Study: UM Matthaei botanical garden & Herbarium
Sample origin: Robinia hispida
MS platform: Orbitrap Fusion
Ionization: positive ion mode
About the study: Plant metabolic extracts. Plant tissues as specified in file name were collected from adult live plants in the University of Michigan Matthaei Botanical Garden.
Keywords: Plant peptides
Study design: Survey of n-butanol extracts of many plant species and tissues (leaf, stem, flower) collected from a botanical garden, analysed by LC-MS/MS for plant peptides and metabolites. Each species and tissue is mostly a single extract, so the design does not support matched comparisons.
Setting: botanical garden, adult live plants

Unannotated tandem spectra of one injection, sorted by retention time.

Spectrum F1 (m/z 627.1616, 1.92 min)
Peak m/z:
109.0286; 211.0082; 220.9926; 239.0028; 257.0138; 263.0026; 266.9982; 271.0295; 275.0252; 281.0126; 289.0415; 299.0237; 313.0394; 315.0193; 317.0340; 325.0391; 331.0518; 339.0178; 339.0558; 341.0344; 343.0485; 355.0499; 365.0338; 369.0304; 383.0453; 397.0588; 401.0558; 415.0714; 433.0821
Relative:
3; 3; 6; 8; 11; 4; 3; 4; 12; 9; 7; 20; 45; 9; 13; 15; 13; 4; 7; 6; 6; 4; 8; 4; 31; 12; 44; 100; 99

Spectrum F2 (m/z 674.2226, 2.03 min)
Peak m/z:
70.0658; 74.9536; 93.8572; 122.1203; 139.0389; 162.8366; 163.0387; 165.0545; 248.1169; 266.7035; 285.0758; 313.0689; 325.0711; 327.0863; 384.1436; 447.1045; 465.1180; 606.5500; 674.2232
Relative:
100; 4; 4; 4; 5; 4; 15; 15; 5; 5; 17; 12; 5; 12; 30; 7; 11; 5; 32

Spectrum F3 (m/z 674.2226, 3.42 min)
Peak m/z:
70.0658; 163.0385; 165.0546; 210.2546; 285.0754; 327.0860; 435.1003; 465.1151; 617.1687; 674.2231
Relative:
100; 13; 20; 6; 7; 9; 6; 8; 7; 21

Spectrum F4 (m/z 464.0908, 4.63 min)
Peak m/z:
287.0548; 288.0580; 464.0902
Relative:
42; 100; 12

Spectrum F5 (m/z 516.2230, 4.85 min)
Peak m/z:
62.0368; 205.0861; 249.1115; 287.8540; 303.0851; 336.2484; 336.2827; 357.1314; 383.1490; 401.1596
Relative:
4; 9; 7; 5; 9; 8; 6; 30; 17; 100

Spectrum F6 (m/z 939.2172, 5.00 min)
Peak m/z:
271.0603; 287.0550; 331.0809; 421.1335; 442.9284; 493.1356; 603.9338; 674.1016; 852.5446
Relative:
12; 13; 100; 4; 3; 10; 3; 4; 4

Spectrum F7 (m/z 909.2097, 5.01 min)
Peak m/z:
271.0597; 287.0544; 301.0704; 447.0903; 463.1247
Relative:
30; 5; 100; 11; 13

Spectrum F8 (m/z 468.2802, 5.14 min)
Peak m/z:
86.0969; 104.1073; 184.0732; 450.2241
Relative:
5; 82; 100; 9

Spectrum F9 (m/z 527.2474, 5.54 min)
Peak m/z:
63.0624; 105.9494; 108.9245; 123.9567; 189.1098; 227.1254; 229.1736; 261.1794; 273.1846; 279.1942; 347.2179; 365.2285; 404.7519; 441.2416; 465.2455; 483.2566; 509.2341; 527.2419
Relative:
1; 1; 1; 1; 2; 1; 1; 2; 6; 5; 4; 2; 1; 5; 8; 27; 25; 100

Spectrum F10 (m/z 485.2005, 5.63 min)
Peak m/z:
61.9482; 82.9039; 173.0924; 317.0850; 336.2434; 336.2827; 336.3415; 375.3275; 485.1994
Relative:
3; 3; 20; 45; 8; 13; 6; 5; 100

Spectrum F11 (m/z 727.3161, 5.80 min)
Peak m/z:
66.9865; 82.9045; 82.9120; 153.8395; 162.1454; 181.1823; 213.8755; 336.2759; 336.3126; 336.3531; 565.2613; 582.5980; 620.5071; 727.3113
Relative:
3; 4; 4; 4; 4; 4; 4; 6; 12; 7; 16; 4; 5; 100

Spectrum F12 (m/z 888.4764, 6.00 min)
Peak m/z:
79.9036; 82.9060; 144.8652; 336.3062; 336.3459; 888.4727
Relative:
6; 8; 7; 17; 14; 100
